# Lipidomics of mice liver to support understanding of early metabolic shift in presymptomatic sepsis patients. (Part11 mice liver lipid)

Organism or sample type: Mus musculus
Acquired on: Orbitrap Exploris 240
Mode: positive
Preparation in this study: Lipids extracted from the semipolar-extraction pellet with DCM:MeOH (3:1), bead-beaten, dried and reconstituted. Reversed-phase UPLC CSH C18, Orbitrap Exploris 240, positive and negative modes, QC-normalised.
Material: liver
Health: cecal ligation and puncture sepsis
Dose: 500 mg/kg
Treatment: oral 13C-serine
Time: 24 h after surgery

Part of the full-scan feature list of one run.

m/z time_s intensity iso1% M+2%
570.457 615 2.5e5 - -
700.587 615 2.1e5 - -
584.474 615 1.7e5 - -
679.471 616 6.6e5 - -
1044.201 616 5.7e5 101 94
214.918 616 2.3e5 - -
663.495 616 7.7e5 47 -
282.905 616 3.0e5 - -
1101.263 616 1.4e5 - -
304.300 617 2.2e5 - -
283.175 617 1.3e5 - -
350.892 618 2.5e5 - -
220.934 618 1.3e5 - -
288.922 619 2.6e5 - -
638.485 620 1.2e5 - -
572.437 621 1.4e5 - -
600.467 621 1.3e5 - -
232.928 621 1.2e5 - -
553.407 622 1.6e5 - -
245.100 622 1.4e5 - -
653.452 622 3.4e5 - -
637.481 622 3.1e5 - -
512.416 622 2.3e5 - -
388.254 622 2.0e5 - -
387.215 622 1.9e5 - -
802.283 622 1.3e5 - -
832.581 623 4.2e5 - -
350.254 623 2.3e5 - -
858.512 623 1.8e5 - -
716.526 623 1.6e5 - -
785.589 623 1.6e5 - -
565.353 623 1.2e5 - -
876.267 624 2.8e5 - -
274.274 624 2.5e5 - -
496.421 624 2.3e5 - -
424.364 624 1.7e5 - -
864.460 624 1.5e5 - -
394.316 624 1.4e5 - -
844.474 624 1.4e5 - -
862.251 624 1.4e6 73 50
629.455 624 7.7e5 45 -
636.556 624 3.5e5 - -
778.248 624 2.4e5 - -
760.463 624 1.6e5 - -
812.518 625 1.2e6 - -
875.493 625 6.2e5 34 -
814.525 625 3.4e5 - -
877.269 625 2.9e5 64 -
833.586 625 2.9e5 - -
242.121 625 2.3e5 - -
432.280 625 1.1e5 - -
852.507 625 1.4e6 - -
817.191 625 5.1e5 - -
746.625 625 4.9e5 - -
684.556 625 4.8e5 - -
870.599 625 4.4e5 68 -
783.572 625 4.2e5 - -
236.168 625 3.6e5 - -
798.598 625 2.8e5 - -
299.062 625 1.8e5 - -
718.575 626 1.0e6 - -
775.605 626 8.1e5 - -
942.477 626 3.4e5 - -
1173.312 626 3.0e5 - -
371.101 626 2.7e5 - -
824.475 626 2.5e5 - -
239.149 626 1.9e5 - -
613.481 627 8.5e5 - -
745.622 627 5.9e5 - -
759.574 627 5.5e5 - -
1059.348 627 5.3e5 - -
685.558 627 4.4e5 - -
627.533 627 8.6e5 - -
853.507 627 7.2e5 43 -
614.485 627 6.1e5 - -
1182.293 627 6.0e5 143 -
818.195 627 4.5e5 82 -
773.569 627 4.4e5 - -
738.507 627 3.0e5 - -
1025.299 627 2.7e5 - -
787.528 628 1.2e6 101 -
813.521 628 7.5e5 - -
782.567 628 7.1e5 - -
1171.300 628 6.4e5 133 -
837.618 628 5.6e5 - -
719.578 628 4.8e5 - -
403.754 628 3.1e5 - -
725.535 628 3.1e5 - -
828.492 628 3.0e5 - -
880.505 628 2.6e5 - -
484.384 628 2.6e5 - -
904.471 628 2.5e5 - -
227.449 629 3.1e5 - -
807.568 629 2.4e5 - -
748.543 629 2.3e5 - -
553.407 629 1.7e5 - -
769.650 629 9.4e5 - -
788.534 629 7.4e5 59 -
768.672 629 5.9e5 - -
766.582 629 4.8e5 - -
836.531 629 3.7e5 65 69
1193.781 629 3.5e5 104 -
784.584 629 3.1e5 - -
746.559 629 3.0e5 - -
867.471 629 2.7e5 - -
1032.315 629 2.4e5 - -
359.028 629 2.3e5 - -
628.537 630 4.9e5 - -
331.248 630 4.4e5 - -
1019.216 630 3.9e5 90 -
827.628 630 3.9e5 - -
848.508 630 3.6e5 74 -
350.254 630 2.4e5 - -
404.256 630 2.3e5 - -
1342.926 631 1.2e6 97 45
203.086 631 9.7e5 - -
1040.332 631 9.3e5 74 78
1431.002 631 5.1e5 102 48
778.586 631 4.7e5 - -
797.625 631 4.4e5 - -
936.460 631 4.0e5 - -
681.523 631 2.3e5 - -
842.476 631 3.6e5 - -
709.473 631 2.3e5 - -
354.285 631 1.4e5 - -
371.240 632 8.4e5 - -
721.507 632 4.3e5 - -
1021.215 632 3.2e5 - -
523.450 632 2.6e5 - -
225.132 632 1.6e5 - -
874.486 633 1.1e6 - -
796.622 633 9.2e5 - -
694.496 633 8.4e5 43 -
748.586 633 8.0e5 52 -
683.491 633 6.5e5 - -
740.557 633 4.1e5 - -
408.368 633 1.4e5 - -
1031.316 633 4.1e5 - -
1370.957 633 3.9e5 100 -
880.505 633 2.1e5 - -
738.593 633 1.6e5 - -
344.228 633 1.5e5 - -
607.392 633 1.3e5 - -
820.621 634 6.6e5 53 -
214.090 634 1.5e5 - -
658.540 634 1.3e5 - -
1039.314 635 2.7e5 - -
818.604 635 2.1e5 - -
704.413 635 2.0e5 - -
704.519 635 1.6e5 - -
212.143 635 1.5e5 - -
851.522 635 1.5e5 - -
1004.445 635 1.7e5 - -
876.493 635 1.2e5 - -
1011.474 635 1.2e5 - -
372.244 636 1.7e5 - -
333.300 636 1.4e5 - -
540.453 637 5.2e5 37 -
816.550 637 3.6e5 54 -
610.625 637 1.2e5 - -
564.524 637 1.2e5 - -
537.535 637 1.7e5 - -
562.518 639 3.5e5 59 -
540.535 639 8.9e5 - -
541.538 640 5.2e5 56 -
214.918 640 2.7e5 - -
985.236 641 4.1e5 85 52
984.236 641 4.0e5 - -
613.625 641 1.4e5 - -
824.615 647 7.0e5 51 17
863.635 648 1.8e5 - -
283.175 649 1.4e5 - -
427.817 649 1.3e5 50 -
822.637 650 3.6e5 - -
690.603 651 2.3e5 - -
617.514 651 1.8e5 49 -
782.076 651 1.2e5 - -
862.631 651 3.4e5 - -
823.640 652 2.1e5 - -
980.445 652 1.3e5 - -
629.454 652 1.2e5 - -
720.590 653 1.1e6 44 13
788.518 653 5.2e5 - -
834.220 653 3.8e5 81 66
829.509 653 2.8e5 - -
1256.001 653 2.5e5 90 48
613.481 653 1.6e5 - -
818.647 653 1.3e5 - -
854.625 653 1.2e5 - -
676.589 653 8.4e5 55 22
850.488 653 4.1e5 49 -
675.567 653 2.1e5 - -
661.553 653 1.6e5 - -
245.100 653 1.4e5 - -
691.607 653 1.4e5 - -
663.575 654 1.3e6 27 7
371.240 654 5.5e5 22 -
1489.102 654 1.9e5 - -
912.456 654 1.7e5 - -
828.506 655 4.6e5 - -
